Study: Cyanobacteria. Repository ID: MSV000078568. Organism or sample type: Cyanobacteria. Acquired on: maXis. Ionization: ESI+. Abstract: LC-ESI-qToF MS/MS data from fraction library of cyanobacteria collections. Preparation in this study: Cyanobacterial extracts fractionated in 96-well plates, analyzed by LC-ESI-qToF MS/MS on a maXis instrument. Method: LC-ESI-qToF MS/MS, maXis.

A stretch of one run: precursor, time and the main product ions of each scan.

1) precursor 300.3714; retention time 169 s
140.1382|68
141.1464|40
162.9720|92
167.9620|40
168.0033|43
171.1254|41
189.0582|39
195.1028|36
209.1475|35
213.1413|35
219.0972|100
220.9354|81
223.9415|56
235.1673|74
239.2359|35
240.9847|60
257.0814|41
257.2476|62
263.7321|75
281.1981|38
297.7094|42
298.3448|39

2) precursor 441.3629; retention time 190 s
163.1451|44
177.0528|44
191.0685|43
209.1539|48
223.0576|45
241.1235|49
249.1639|42
297.2178|100
315.2337|68
316.2348|46
318.1489|49
357.0233|45
363.2271|43
377.2082|53
395.2199|46
397.2412|57
399.2663|46
411.2424|45
412.1023|47
421.2537|77
423.2054|44
424.2203|66

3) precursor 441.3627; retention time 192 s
119.0448|36
149.0568|32
150.0545|34
155.0283|34
161.0968|34
161.1372|30
199.1477|34
245.1259|34
273.2372|40
297.2179|100
323.1338|34
345.2017|30
359.0720|28
366.6828|30
377.2147|51
395.2213|54
399.2628|30
404.2240|28
423.2691|36
424.2275|44
425.2441|32
439.1218|34

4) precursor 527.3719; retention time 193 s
109.0994|30
127.1121|30
130.0860|31
149.1347|31
161.0565|30
179.0737|31
196.1212|36
205.0852|31
210.9884|31
243.0371|30
252.9767|100
253.9883|58
254.9673|41
271.0022|31
273.1749|30
275.1252|30
345.2093|30
397.1548|35
494.0780|34
511.2207|45
518.7160|30
525.2790|40

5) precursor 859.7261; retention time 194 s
161.1449|5
203.1465|6
253.1026|6
297.2126|17
373.7040|5
413.1863|6
415.1664|5
420.2476|5
421.2307|5
425.2324|5
441.2258|100
442.2273|27
443.2288|12
456.7618|5
463.2021|7
480.2577|6
494.2461|6
507.2067|5
516.3351|6
549.1934|7
691.2734|6
856.9605|6

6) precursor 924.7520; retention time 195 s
177.1266|12
203.1420|12
231.1758|18
273.2204|13
313.1331|15
348.2211|14
383.2277|12
401.2321|24
402.2284|14
419.2457|32
420.2471|18
441.2220|16
469.1992|14
487.2131|48
488.2111|14
505.2281|82
506.2314|48
507.2291|13
677.9719|16
790.0156|14
922.0132|100
923.0115|48

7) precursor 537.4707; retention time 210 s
223.0204|23
273.2229|28
315.2244|16
409.2350|17
437.2297|18
438.2310|20
455.2445|29
473.2515|15
475.2687|19
483.2741|17
493.2225|20
495.2615|19
497.2518|100
498.2531|63
499.2584|24
501.2769|20
502.2823|17
515.2514|23
519.2404|18
519.2953|61
520.2935|20
535.2347|26

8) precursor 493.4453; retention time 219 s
135.0107|12
139.0424|12
149.1344|12
159.1109|15
187.0033|12
197.0806|12
219.1493|13
223.0197|19
273.2182|29
275.2327|23
293.1908|15
313.1433|13
365.1627|24
381.2625|12
409.2700|100
453.2594|13
457.2515|26
475.2608|44
476.2736|17
477.2348|16
477.2758|16
479.2423|14

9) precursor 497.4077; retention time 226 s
203.1885|15
210.0900|13
217.2504|14
287.0598|12
340.1548|16
362.9310|12
365.1699|41
409.2711|100
410.2789|60
411.2754|15
435.2144|13
453.1743|12
453.2659|34
455.2712|21
464.2463|15
465.2362|12
465.2641|17
476.2896|12
479.2537|15
480.2536|17
481.2469|12
483.2282|16

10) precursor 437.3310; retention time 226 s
121.0940|72
137.0924|82
139.0047|66
141.0674|70
150.1346|70
161.0585|74
161.9993|69
190.0575|67
212.0788|80
215.0564|62
227.1045|67
240.1129|67
271.1455|75
274.2275|69
277.1082|88
292.8942|67
311.0901|67
333.1346|64
343.2296|100
375.2662|64
421.2396|69
434.2394|75

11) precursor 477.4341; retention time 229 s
109.0971|24
110.1011|17
149.1319|16
159.1161|15
167.0348|14
187.1514|36
199.1418|13
253.1034|14
257.2253|14
273.2221|13
275.2376|13
347.0891|13
347.1752|15
379.2576|12
397.2758|20
435.2064|13
437.2408|14
441.2627|54
445.2627|14
459.2727|100
460.2714|43
475.2588|13

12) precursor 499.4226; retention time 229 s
163.1106|29
181.0999|27
187.1476|27
205.0506|29
231.0686|30
257.2244|27
273.2198|48
275.2600|27
276.0463|31
310.1471|28
337.2294|41
372.1011|30
375.2242|51
403.2240|40
405.1881|29
439.2421|43
439.2869|31
457.2543|32
459.1965|27
467.2760|70
485.2870|69
497.2515|100

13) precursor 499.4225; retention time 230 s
137.0203|15
174.0684|17
191.0300|20
193.0484|15
197.0666|15
197.9979|16
214.0598|15
223.0199|14
275.2397|14
297.1068|20
365.1727|31
437.2670|18
459.2108|18
463.2375|15
465.2287|20
467.2785|16
479.2269|18
481.2541|20
481.3009|21
483.2442|15
485.2891|40
497.2505|100

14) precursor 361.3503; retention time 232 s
147.1163|15
163.1454|15
175.1519|15
187.1505|15
199.1196|13
199.1494|12
241.1591|11
247.1298|13
249.1484|35
261.1435|12
273.2190|21
279.1567|21
297.2231|12
303.1917|18
315.2307|20
317.2244|15
319.2412|15
325.2170|20
343.2272|100
344.2303|24
345.2221|12
359.2180|16

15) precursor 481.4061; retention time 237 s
109.0618|26
150.1348|32
182.0974|29
189.1536|26
191.0988|32
195.0774|27
207.0262|47
219.0315|30
222.0188|29
258.2264|60
284.1146|32
383.2161|69
414.2043|28
431.7061|28
437.2659|80
438.2646|42
442.2699|38
460.2655|40
463.2571|28
466.2287|28
479.2369|100
479.2757|55

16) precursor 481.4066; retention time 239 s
135.0039|18
149.1224|19
151.0750|19
187.0198|18
204.0122|20
216.0793|18
225.1608|20
266.1142|18
276.2459|19
306.2666|19
308.0940|19
309.2196|20
345.1378|27
411.6989|18
419.2831|22
432.8690|19
437.2668|100
438.2744|66
461.2768|20
465.2243|21
466.2463|18
479.2466|31

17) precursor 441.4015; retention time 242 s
109.1009|18
118.0483|12
145.1186|14
149.1329|13
152.0770|11
167.0331|100
182.0171|11
201.1774|12
203.1379|11
209.0819|18
257.2280|11
259.2427|17
275.1251|11
289.1476|17
293.1606|12
317.1883|14
363.2276|15
379.2607|15
423.2526|18
425.2281|18
425.2650|39
427.2716|18

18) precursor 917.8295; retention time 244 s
81.0050|20
253.1941|15
273.2305|16
274.2378|18
299.1629|18
317.1703|16
345.1793|20
377.2643|18
395.2543|25
441.2639|100
442.2660|28
443.2751|15
459.2767|88
460.2745|24
462.2932|18
469.2584|18
477.2357|18
477.2705|16
481.2527|26
511.2516|17
565.9680|15
897.0906|15

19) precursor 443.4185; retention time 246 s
117.0664|10
119.0815|9
135.1174|12
145.1075|6
147.1161|8
165.0173|8
167.0331|100
168.0362|15
175.1455|12
181.0447|6
189.1618|8
203.1758|23
209.0778|10
235.0921|7
257.2223|11
259.2441|17
260.2386|9
273.2229|8
289.1454|8
425.2693|41
426.2725|15
441.2972|10

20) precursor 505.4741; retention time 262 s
165.0194|10
167.0339|10
183.0295|10
211.0563|11
213.0744|23
257.2280|12
273.2220|10
274.2237|11
287.1307|10
339.2331|12
378.2484|13
424.2559|10
441.2596|28
442.2633|19
459.2713|21
460.2766|15
467.2416|38
485.2876|23
486.2875|10
487.3024|100
488.3065|29
489.2787|10

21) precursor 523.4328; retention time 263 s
99.0243|52
100.1123|60
188.9915|100
189.0168|47
191.1758|50
231.2077|46
243.1794|52
251.0572|55
257.2260|69
275.2317|46
335.1681|53
405.2402|74
423.2506|48
441.2623|80
455.2733|70
455.3332|57
481.2521|83
481.2921|99
483.3139|67
503.3036|67
504.3017|57
521.2377|49

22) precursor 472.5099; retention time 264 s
95.0844|39
153.0549|53
161.1370|44
171.1068|39
183.1353|45
191.1015|43
217.0827|52
265.9776|40
273.2178|100
312.2567|40
356.1554|40
391.2227|50
393.2104|40
395.2544|40
409.2404|96
423.3504|41
425.2398|40
451.1988|40
454.3063|43
455.2740|61
467.6905|42
470.2974|88

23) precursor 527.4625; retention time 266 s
162.9810|18
179.0707|20
207.0643|17
219.0610|19
229.1219|17
245.1662|18
251.0528|16
296.1351|17
296.9163|17
332.2205|18
437.2851|16
465.2068|21
469.2970|16
470.7421|21
479.1326|17
480.8327|25
481.2909|36
482.2998|29
483.2906|19
484.2419|21
501.2324|20
525.2842|100

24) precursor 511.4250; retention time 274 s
119.0836|65
146.9288|58
149.0322|63
223.0573|58
236.1623|58
273.2202|65
282.1222|79
293.1326|63
303.9131|57
315.1991|67
340.8524|63
349.1752|61
410.9878|58
430.1566|58
434.2850|68
441.2643|100
448.2278|58
451.2869|83
463.2513|57
467.2671|78
479.2757|57
509.2794|57

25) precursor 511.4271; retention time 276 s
127.0625|54
128.9535|72
139.0776|51
144.9843|55
161.1319|54
161.9918|67
197.0583|55
210.9909|57
235.0264|63
239.0578|67
255.1321|59
270.1311|54
385.2730|51
386.8486|63
395.1738|55
423.2530|100
449.1892|60
455.3290|62
469.2581|57
493.2548|50
495.2365|50
509.2990|82

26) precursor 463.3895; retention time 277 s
105.0700|72
135.1173|89
189.0089|65
199.1434|79
223.0966|68
243.1487|96
248.0129|89
255.0880|84
268.9457|72
273.2204|67
339.1949|68
343.9939|68
394.2020|65
398.9250|75
403.1327|65
407.2179|70
415.2473|70
425.2815|81
431.2397|86
446.2722|75
447.3042|100
459.0480|75

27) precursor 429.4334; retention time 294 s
153.0531|37
161.1332|11
163.1427|12
175.1456|29
177.0882|12
187.1556|11
191.1427|13
226.9472|11
257.2245|100
258.2349|21
259.2376|14
271.2408|12
275.2377|93
276.2420|42
295.1632|10
371.1877|12
409.2745|18
411.2914|12
412.2821|14
415.2435|49
427.2450|13
427.2898|11

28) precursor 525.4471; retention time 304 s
118.9642|29
161.0155|30
191.1012|25
217.1886|29
223.0275|30
249.0315|34
251.0528|100
297.1134|26
327.1583|35
355.1154|33
357.1431|25
423.2475|29
455.7401|26
460.1556|30
480.2955|25
481.2927|70
482.2888|60
483.2265|27
496.2147|27
501.2091|25
507.2701|31
523.2629|38

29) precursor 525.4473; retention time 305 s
125.0185|72
173.1298|28
175.0779|29
189.1261|32
249.0332|32
249.0695|30
251.0531|69
273.2269|34
297.1171|50
381.1248|31
383.2097|40
392.1930|29
422.2006|30
423.2494|48
423.9809|29
440.2266|33
441.2607|41
468.3231|31
481.2887|100
482.2946|89
509.2330|47
523.2584|48

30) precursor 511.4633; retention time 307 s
193.0152|13
205.1217|14
209.0271|13
223.0871|13
231.1319|15
235.0659|16
245.1472|14
257.2338|13
305.9701|15
311.1534|13
317.9464|16
366.2021|13
398.2011|13
404.2231|14
406.2379|13
433.0793|15
467.3102|100
468.2195|14
468.3144|31
486.2575|14
495.2627|13
509.2897|22
